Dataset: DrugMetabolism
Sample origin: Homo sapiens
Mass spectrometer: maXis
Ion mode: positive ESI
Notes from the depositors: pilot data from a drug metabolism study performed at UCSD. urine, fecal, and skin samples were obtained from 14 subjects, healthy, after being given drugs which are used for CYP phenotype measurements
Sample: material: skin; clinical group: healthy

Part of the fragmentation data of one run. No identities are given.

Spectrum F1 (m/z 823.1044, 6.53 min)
99.075:25 108.082:31 115.070:25 117.089:84 133.083:20 137.106:34 159.137:22 166.125:43 175.133:100 176.134:21 204.153:29 233.174:55 291.216:54 349.257:26

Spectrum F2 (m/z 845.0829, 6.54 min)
117.086:7 159.137:9 177.107:5 236.169:4 679.450:3 841.576:24 841.915:27 842.101:6 842.255:10 842.587:7 842.912:4 843.253:3 843.576:16 845.084:100

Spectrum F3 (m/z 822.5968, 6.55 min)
99.075:16 101.092:19 108.081:35 115.071:28 117.089:58 133.080:17 137.102:27 157.122:28 159.137:30 166.128:29 175.131:66 176.132:20 233.174:100 291.216:21

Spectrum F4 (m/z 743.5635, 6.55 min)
101.092:10 115.071:9 117.088:20 133.079:8 157.121:5 159.135:5 175.130:14 196.151:5 233.173:6 236.166:6 741.464:8 741.603:10 741.835:8 743.563:100

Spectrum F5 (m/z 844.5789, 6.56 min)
87.038:3 117.089:5 159.134:3 233.174:5 309.273:6 840.652:6 841.578:11 841.648:6 841.917:26 842.102:11 842.246:16 842.573:15 842.919:3 844.580:100

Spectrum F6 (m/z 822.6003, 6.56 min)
87.039:19 99.077:43 108.082:54 115.071:37 117.088:79 137.106:22 157.120:35 159.138:22 166.125:53 175.131:100 204.152:37 233.175:58 262.194:21 291.217:41

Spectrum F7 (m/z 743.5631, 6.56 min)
108.081:10 117.087:10 133.085:6 159.134:10 166.129:10 175.132:19 178.125:5 217.171:6 232.141:5 233.173:5 525.816:5 659.418:5 740.598:7 743.563:100

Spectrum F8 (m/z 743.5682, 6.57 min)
87.039:8 117.088:14 157.125:12 159.135:7 175.133:7 217.177:9 233.176:12 255.160:8 349.274:9 409.279:8 647.420:7 740.494:8 740.561:15 743.561:100

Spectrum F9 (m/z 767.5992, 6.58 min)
117.088:13 166.125:13 233.190:11 283.260:16 307.266:11 764.184:11 764.522:18 764.662:15 764.862:13 765.028:12 765.548:16 765.588:22 765.999:11 767.599:100

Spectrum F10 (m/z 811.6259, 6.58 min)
117.087:10 118.089:13 157.117:7 217.173:10 253.848:7 283.265:14 307.262:9 309.280:9 320.237:7 365.130:7 769.686:9 808.689:12 809.603:22 811.623:100

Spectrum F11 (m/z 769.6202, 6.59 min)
101.091:7 117.087:5 133.084:5 175.133:6 186.118:5 207.144:6 221.135:4 233.165:5 307.267:7 765.574:6 765.856:5 767.527:5 767.598:100 769.617:73

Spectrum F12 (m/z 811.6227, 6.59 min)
117.087:22 133.084:9 159.136:9 166.089:7 177.110:11 233.170:10 283.262:26 284.267:9 309.280:13 365.140:10 659.937:10 808.692:16 809.615:20 811.623:100

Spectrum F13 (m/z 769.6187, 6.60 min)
133.080:3 159.134:4 175.129:7 215.163:3 233.175:3 236.164:5 265.177:3 308.260:4 689.399:4 766.546:3 766.829:4 767.600:100 767.691:4 769.612:69

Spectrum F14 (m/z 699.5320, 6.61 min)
117.083:8 159.135:7 175.132:11 178.128:7 217.176:7 228.816:9 233.179:8 236.165:6 268.184:6 380.243:6 563.387:8 697.128:7 697.533:10 699.537:100

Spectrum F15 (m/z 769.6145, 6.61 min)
101.091:4 117.089:13 159.133:7 175.130:8 177.111:4 207.143:6 217.177:5 291.217:7 337.099:4 765.584:4 766.495:4 766.580:5 767.600:100 769.618:98

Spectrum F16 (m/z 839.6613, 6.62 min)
101.095:7 117.088:6 159.135:11 175.130:6 207.144:5 217.171:8 265.189:11 309.280:8 737.497:6 835.703:6 836.055:7 837.572:29 838.074:19 839.657:100

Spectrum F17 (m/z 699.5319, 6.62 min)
101.094:12 117.086:12 133.078:9 159.140:6 166.092:9 175.131:6 191.114:6 262.139:7 273.205:9 331.236:6 439.795:7 467.313:9 515.352:6 699.542:100

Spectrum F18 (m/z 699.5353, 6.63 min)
81.027:9 101.091:9 115.070:9 117.089:8 118.089:10 159.137:14 175.129:21 196.156:8 217.176:15 233.174:14 349.258:8 409.264:10 697.553:14 699.541:100

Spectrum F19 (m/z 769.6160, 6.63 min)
117.087:13 159.136:6 178.131:5 179.001:4 207.145:5 217.170:5 233.173:11 309.280:10 337.099:4 766.489:4 766.591:6 767.520:5 767.603:72 769.620:100

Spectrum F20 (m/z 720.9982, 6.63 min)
87.075:12 117.088:35 137.101:12 215.143:13 217.180:19 495.269:12 551.333:14 552.351:16 607.397:25 608.402:17 663.453:43 717.508:15 719.486:28 721.005:100

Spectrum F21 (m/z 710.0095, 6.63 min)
101.092:10 115.074:6 159.137:13 175.133:7 178.124:6 207.145:7 365.135:100 366.138:26 706.155:10 706.486:22 706.820:24 707.142:11 707.500:8 707.539:9

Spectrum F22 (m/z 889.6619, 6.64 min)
103.072:3 227.197:4 290.116:3 355.083:6 359.041:4 392.292:4 650.341:4 828.010:4 854.597:4 885.693:4 886.687:7 887.676:5 887.878:5 889.654:100

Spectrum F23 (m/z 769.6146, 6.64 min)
81.025:4 101.091:6 117.088:14 159.134:15 175.128:11 177.109:7 207.148:6 217.180:8 233.182:7 766.189:6 766.579:8 767.600:86 767.674:5 769.617:100

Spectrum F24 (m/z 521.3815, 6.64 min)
127.108:9 217.182:6 243.098:6 255.049:6 327.251:8 347.168:7 348.170:12 355.279:12 359.242:6 402.732:7 459.310:8 482.310:6 509.840:6 521.386:100

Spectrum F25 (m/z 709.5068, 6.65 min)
81.027:8 159.137:20 175.132:10 207.150:11 265.185:13 309.281:8 365.138:100 366.142:21 706.148:31 706.482:51 706.814:20 707.160:13 707.476:8 707.557:9

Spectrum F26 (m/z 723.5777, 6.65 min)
117.089:26 159.134:20 175.128:15 217.176:12 233.177:14 495.261:11 551.335:12 663.455:36 664.459:19 720.501:81 721.005:76 721.502:34 722.002:11 723.578:100

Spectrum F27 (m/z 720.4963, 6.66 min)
101.092:20 137.105:26 159.137:41 166.088:19 175.131:37 217.177:26 233.175:31 607.383:20 663.452:79 664.451:26 716.457:22 716.715:26 716.958:20 720.499:100

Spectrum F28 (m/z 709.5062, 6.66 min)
101.091:7 117.084:9 159.135:18 175.129:14 178.122:7 217.178:12 265.188:8 365.137:100 366.136:24 706.152:35 706.483:54 706.819:29 707.158:10 707.490:8

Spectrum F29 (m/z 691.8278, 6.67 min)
99.076:31 101.092:20 108.081:24 115.071:18 117.087:100 137.103:26 166.127:22 175.130:41 207.149:24 233.174:31 273.186:25 521.384:19 522.384:23 688.463:23

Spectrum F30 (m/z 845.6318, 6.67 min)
115.075:5 117.090:4 233.182:4 291.209:5 804.522:5 841.581:9 841.662:11 841.906:26 842.250:20 842.583:11 842.665:6 842.918:16 843.241:6 845.631:100

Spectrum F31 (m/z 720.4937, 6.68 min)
117.086:26 207.143:14 215.142:13 233.177:25 307.266:22 551.321:10 552.334:11 607.389:18 608.393:15 663.451:24 664.452:14 716.956:11 718.631:12 720.499:100

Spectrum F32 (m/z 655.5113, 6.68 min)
81.024:8 108.079:9 117.086:8 155.095:6 159.135:10 160.136:7 195.141:7 236.170:8 291.166:6 337.105:95 338.111:100 339.109:17 653.527:10 655.513:92

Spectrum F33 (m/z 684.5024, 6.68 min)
99.077:23 101.091:40 117.086:100 133.084:29 159.136:25 175.132:37 217.175:26 233.180:41 307.261:41 366.140:31 680.545:36 681.578:21 682.557:23 682.929:24

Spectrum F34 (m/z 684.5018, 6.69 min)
108.080:29 115.073:40 117.088:100 133.081:26 137.108:35 166.124:31 175.131:53 233.173:62 307.267:45 338.112:25 365.143:38 366.138:53 681.553:31 682.959:29

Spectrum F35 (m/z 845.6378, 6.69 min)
115.061:5 117.090:6 175.132:8 233.173:5 337.108:5 841.574:23 841.645:8 841.913:29 842.248:32 842.577:15 842.626:5 842.667:6 843.620:5 845.631:100

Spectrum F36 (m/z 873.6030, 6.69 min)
81.025:6 175.130:5 191.102:5 217.107:6 247.827:4 312.190:5 409.784:5 447.848:5 466.661:5 869.667:6 870.651:5 870.911:4 871.625:10 873.598:100

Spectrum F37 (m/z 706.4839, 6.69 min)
81.027:7 101.091:8 117.089:9 157.122:8 159.135:9 175.132:7 207.148:11 217.179:9 233.174:16 365.136:100 366.135:19 525.356:8 704.954:10 706.488:34

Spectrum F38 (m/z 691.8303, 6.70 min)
87.038:48 89.055:40 99.077:49 108.079:39 117.087:100 137.105:31 159.138:55 175.132:99 186.120:39 207.146:53 215.152:34 217.181:40 233.173:48 679.456:31

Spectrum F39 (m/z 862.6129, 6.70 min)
101.094:38 117.087:52 157.120:51 175.132:49 186.121:100 214.141:36 215.145:59 233.172:38 244.164:33 273.185:49 331.225:52 447.295:56 619.403:40 859.076:33

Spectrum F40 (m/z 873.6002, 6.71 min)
117.089:5 159.137:4 207.144:4 253.190:5 309.278:6 389.267:7 583.409:4 621.427:5 679.465:6 870.676:4 871.124:9 871.259:4 871.615:16 873.599:100

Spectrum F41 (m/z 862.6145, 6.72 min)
117.085:77 175.129:100 186.124:97 215.144:57 217.181:52 233.174:56 244.169:75 273.190:70 447.295:54 621.423:57 679.462:62 858.584:92 859.563:49 862.615:65

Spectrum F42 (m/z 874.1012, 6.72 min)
89.054:4 115.072:4 135.095:3 217.106:4 244.163:4 309.277:5 505.338:5 737.496:3 756.829:4 871.110:7 871.627:16 872.123:5 872.590:19 874.102:100

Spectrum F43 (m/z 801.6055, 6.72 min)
117.089:5 137.100:6 159.138:6 175.134:6 177.111:4 204.152:7 223.065:3 227.195:3 228.202:4 233.176:8 349.252:3 541.404:3 797.632:11 801.605:100

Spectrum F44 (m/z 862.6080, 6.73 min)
99.075:48 117.087:99 157.118:63 175.132:56 215.145:71 233.171:59 273.190:100 389.261:50 447.300:49 621.416:48 679.461:85 859.078:89 859.566:76 860.097:51

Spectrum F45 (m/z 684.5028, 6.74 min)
87.040:41 99.076:57 108.081:64 117.087:94 137.103:46 166.124:53 175.130:100 176.128:36 204.159:30 233.173:84 337.102:36 367.146:35 681.556:53 682.932:43

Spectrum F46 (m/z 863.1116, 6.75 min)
101.092:70 117.089:91 175.130:62 186.126:56 215.146:100 244.165:69 273.188:85 302.209:88 447.303:78 563.375:50 679.461:52 737.496:58 859.236:56 859.569:51

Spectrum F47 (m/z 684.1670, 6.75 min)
108.081:45 117.088:100 118.090:19 137.104:20 159.138:33 166.124:20 175.130:51 233.173:79 291.217:19 365.136:25 366.145:18 367.143:19 680.552:37 681.567:35

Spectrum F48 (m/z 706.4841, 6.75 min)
115.070:6 117.088:14 175.131:13 217.184:12 283.263:20 365.137:100 366.143:21 370.283:5 380.747:5 389.258:7 438.292:8 621.419:8 704.960:8 706.482:72

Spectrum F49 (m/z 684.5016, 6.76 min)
87.039:23 101.092:33 108.082:61 115.073:34 117.088:100 137.103:27 159.134:24 166.127:30 175.131:96 233.175:77 291.218:21 365.134:23 681.561:31 682.940:24

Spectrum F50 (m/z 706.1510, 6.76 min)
87.039:4 99.077:6 108.083:4 117.086:7 175.131:7 217.175:6 233.172:6 283.268:24 342.214:4 357.199:4 365.137:100 366.140:25 621.420:7 706.149:53

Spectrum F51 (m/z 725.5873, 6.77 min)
159.136:12 217.173:4 495.260:6 551.333:4 607.391:16 663.462:16 664.457:5 685.426:6 722.140:13 722.481:11 722.554:4 723.128:5 723.570:19 725.590:100

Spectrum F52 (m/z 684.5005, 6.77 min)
87.040:17 99.077:26 108.082:24 117.088:100 137.103:17 166.121:23 175.131:84 291.216:22 337.107:17 365.138:28 366.137:20 367.143:24 681.560:42 682.939:20

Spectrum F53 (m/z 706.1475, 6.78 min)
87.038:5 117.086:12 175.131:13 217.181:6 233.176:6 283.263:28 284.274:5 347.679:5 365.137:100 366.140:19 380.240:5 525.349:5 700.844:5 706.150:50

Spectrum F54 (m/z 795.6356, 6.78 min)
117.088:5 133.084:4 215.141:6 227.197:11 228.211:6 233.171:8 286.861:4 367.209:4 439.294:6 495.829:4 612.924:5 714.525:4 792.482:4 795.634:100

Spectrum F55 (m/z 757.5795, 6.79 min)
159.137:4 175.134:4 186.122:7 207.148:3 244.164:6 247.824:4 294.211:3 409.257:3 445.241:6 467.305:5 753.612:4 754.585:5 755.585:3 757.580:100

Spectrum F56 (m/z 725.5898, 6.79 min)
101.093:4 117.088:4 159.136:11 175.132:7 495.270:7 607.391:8 663.457:19 664.457:11 721.569:5 722.146:4 722.477:8 722.813:6 723.569:20 725.589:100

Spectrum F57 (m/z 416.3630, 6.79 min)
83.046:9 100.047:7 121.097:7 148.973:5 151.072:64 164.081:5 187.110:6 191.099:9 233.172:5 261.898:8 330.876:7 351.093:5 355.026:5 416.363:100

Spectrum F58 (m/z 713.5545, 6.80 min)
99.075:6 101.090:4 117.086:11 175.131:4 186.121:5 233.180:5 337.108:3 389.247:4 505.322:7 621.417:4 710.132:5 710.471:6 711.563:4 713.554:100

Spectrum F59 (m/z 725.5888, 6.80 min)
117.085:8 495.264:6 551.325:5 552.330:5 607.384:8 663.452:15 664.453:6 722.142:8 722.470:6 722.556:7 722.813:5 723.132:5 723.566:7 725.590:100

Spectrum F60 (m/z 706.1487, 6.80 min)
81.067:5 117.090:6 133.087:5 157.123:4 159.133:5 175.127:7 233.176:6 283.264:13 365.135:100 366.136:18 367.147:7 621.418:5 704.480:5 706.145:61

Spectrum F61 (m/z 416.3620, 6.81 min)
103.084:9 138.052:10 151.072:20 152.066:10 177.097:23 201.025:9 251.911:7 267.172:8 268.029:11 307.880:10 327.152:11 400.921:9 408.985:8 416.362:100

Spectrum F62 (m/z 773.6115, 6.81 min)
87.036:4 157.120:4 309.277:13 380.240:5 717.145:4 769.621:21 769.680:14 770.624:23 770.671:15 771.532:15 771.616:4 771.687:7 772.042:18 773.612:100

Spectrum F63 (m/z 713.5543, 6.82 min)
108.082:3 117.088:9 159.135:6 175.132:4 227.200:3 233.170:5 397.186:3 710.129:7 710.471:7 710.797:5 711.463:5 711.520:4 711.571:7 713.555:100

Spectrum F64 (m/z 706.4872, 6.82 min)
101.091:7 108.083:8 117.088:10 175.133:5 215.143:7 217.178:5 227.200:10 283.266:21 291.149:5 365.137:100 366.139:12 438.288:6 621.414:5 706.481:62

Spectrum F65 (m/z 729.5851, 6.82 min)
87.045:7 99.076:6 101.088:9 117.087:15 159.138:23 175.132:15 217.180:12 233.175:21 267.157:6 365.143:7 725.588:46 726.595:100 727.590:32 729.589:78

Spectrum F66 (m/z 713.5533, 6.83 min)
81.027:3 117.086:8 175.129:3 233.182:3 244.166:3 563.382:3 621.414:3 679.455:4 710.131:5 710.595:5 710.792:5 711.147:8 711.565:10 713.552:100

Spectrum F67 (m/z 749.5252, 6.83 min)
89.056:12 108.084:17 117.088:25 137.102:22 159.133:25 166.124:15 175.131:24 227.200:45 228.202:14 233.172:14 244.164:10 265.189:10 447.294:12 749.525:100

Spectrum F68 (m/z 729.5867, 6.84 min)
101.093:19 115.074:11 117.088:23 159.137:14 175.131:20 217.178:7 244.168:7 309.274:11 685.434:11 725.594:43 726.595:73 727.593:20 727.636:8 729.585:100

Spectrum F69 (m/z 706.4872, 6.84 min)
115.073:5 117.087:9 175.128:7 196.157:4 207.147:4 227.201:14 233.173:6 283.266:15 365.136:100 366.137:17 367.139:5 409.269:4 495.332:4 706.482:58

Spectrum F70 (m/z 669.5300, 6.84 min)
81.024:4 99.075:4 117.088:10 139.101:3 159.136:5 233.174:4 325.203:4 339.338:3 365.133:8 648.596:3 665.825:3 667.435:6 667.552:12 669.528:100

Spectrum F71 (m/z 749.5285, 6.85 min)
101.090:18 108.082:16 117.089:36 157.115:15 159.136:26 166.124:14 175.134:41 195.803:14 207.146:16 215.144:20 217.177:16 227.196:22 309.281:19 749.523:100

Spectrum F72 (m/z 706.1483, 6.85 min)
87.039:7 101.095:8 117.087:9 175.130:10 217.175:6 227.200:12 233.174:21 283.265:19 284.266:5 365.136:100 366.136:11 367.137:5 409.273:6 706.146:69

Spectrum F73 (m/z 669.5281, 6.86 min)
108.082:3 117.088:5 175.131:3 217.185:2 301.166:2 355.177:2 357.159:3 365.137:5 546.939:2 666.493:3 667.426:4 667.529:4 667.689:3 669.526:100

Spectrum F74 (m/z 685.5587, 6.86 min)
99.076:23 108.082:56 115.071:25 117.087:100 137.104:23 157.122:19 166.128:19 175.129:68 195.149:22 233.174:43 291.218:34 483.351:17 682.570:40 685.560:72

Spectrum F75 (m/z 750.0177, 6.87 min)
108.081:43 115.072:47 117.089:71 133.083:48 137.106:29 159.137:56 175.135:64 224.170:25 227.200:49 233.178:37 309.280:27 447.294:28 746.656:23 750.022:100

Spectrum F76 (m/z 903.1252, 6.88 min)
175.128:11 215.176:9 224.011:13 233.177:16 383.354:13 412.269:9 899.247:8 899.616:9 899.676:11 899.962:9 900.142:12 900.665:14 901.612:33 903.133:100

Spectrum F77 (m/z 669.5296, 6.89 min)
117.084:3 169.050:2 175.129:3 185.037:2 233.155:3 243.134:2 326.198:4 355.177:2 365.129:2 439.313:3 451.041:2 567.381:2 667.565:3 669.530:100

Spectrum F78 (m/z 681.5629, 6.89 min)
108.081:4 115.074:6 117.087:12 137.105:7 166.124:6 175.132:8 233.171:6 337.104:62 338.106:10 365.136:100 366.137:26 367.134:4 679.560:4 681.565:31

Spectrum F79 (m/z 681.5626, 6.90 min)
108.082:7 115.073:3 117.087:11 157.120:3 175.131:11 233.176:7 291.219:3 337.105:45 338.107:10 349.259:3 365.136:100 366.141:19 367.142:5 681.564:24

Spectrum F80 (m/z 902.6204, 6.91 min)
99.075:6 115.077:6 173.116:7 175.130:6 177.113:8 207.143:9 217.176:5 371.238:5 494.820:7 679.457:6 899.638:5 900.142:11 900.652:7 902.621:100

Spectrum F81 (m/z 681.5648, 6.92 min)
117.088:6 175.127:5 337.107:44 338.109:11 365.135:100 366.139:28 367.140:3 681.564:37

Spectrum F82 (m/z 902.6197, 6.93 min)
117.088:8 159.135:11 175.132:3 207.149:7 217.178:3 389.251:4 737.492:5 738.220:3 756.569:4 898.709:3 899.695:7 900.156:10 900.652:7 902.621:100

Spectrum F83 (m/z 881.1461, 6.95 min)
101.092:27 108.082:31 115.072:32 117.087:88 137.104:62 157.119:30 159.137:26 166.125:35 175.132:79 233.174:100 262.196:29 291.215:36 349.258:29 878.242:25

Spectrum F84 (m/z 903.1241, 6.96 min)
81.026:3 101.092:3 157.121:3 159.136:9 175.129:3 186.123:3 215.144:4 350.285:3 900.149:5 900.608:5 900.657:7 901.152:8 901.598:4 903.125:100

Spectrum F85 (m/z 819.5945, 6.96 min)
115.070:10 117.087:16 157.120:8 175.133:7 367.269:5 438.296:6 465.356:5 467.819:7 505.338:5 815.604:15 816.623:9 817.198:5 817.646:9 819.596:100

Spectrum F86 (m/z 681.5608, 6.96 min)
108.081:5 117.088:6 159.133:3 175.130:5 337.104:35 338.110:9 365.136:100 366.139:23 367.144:4 681.563:42

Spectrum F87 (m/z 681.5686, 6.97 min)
117.086:10 175.132:4 233.171:5 337.106:54 338.107:7 365.137:100 366.139:26 367.143:6 569.314:4 625.380:8 681.562:33

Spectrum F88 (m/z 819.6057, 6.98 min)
87.038:14 99.076:8 117.087:11 137.102:11 159.143:15 175.133:17 232.119:8 233.175:14 265.191:9 496.831:13 815.617:19 816.624:23 817.620:14 819.595:100

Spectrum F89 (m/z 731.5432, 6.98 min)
117.080:6 133.083:8 159.143:5 207.149:5 236.166:9 309.281:19 310.298:6 488.346:6 727.497:5 727.580:7 728.009:13 728.510:8 729.590:15 731.545:100

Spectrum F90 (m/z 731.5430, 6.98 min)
87.075:10 117.089:9 159.136:7 175.132:18 178.123:12 199.124:7 233.172:7 309.280:25 421.237:7 728.004:26 728.520:7 728.584:10 729.577:13 731.540:100

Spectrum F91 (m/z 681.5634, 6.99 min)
175.135:5 337.104:53 338.108:13 365.137:100 366.138:24 625.370:6 679.588:4 681.565:39
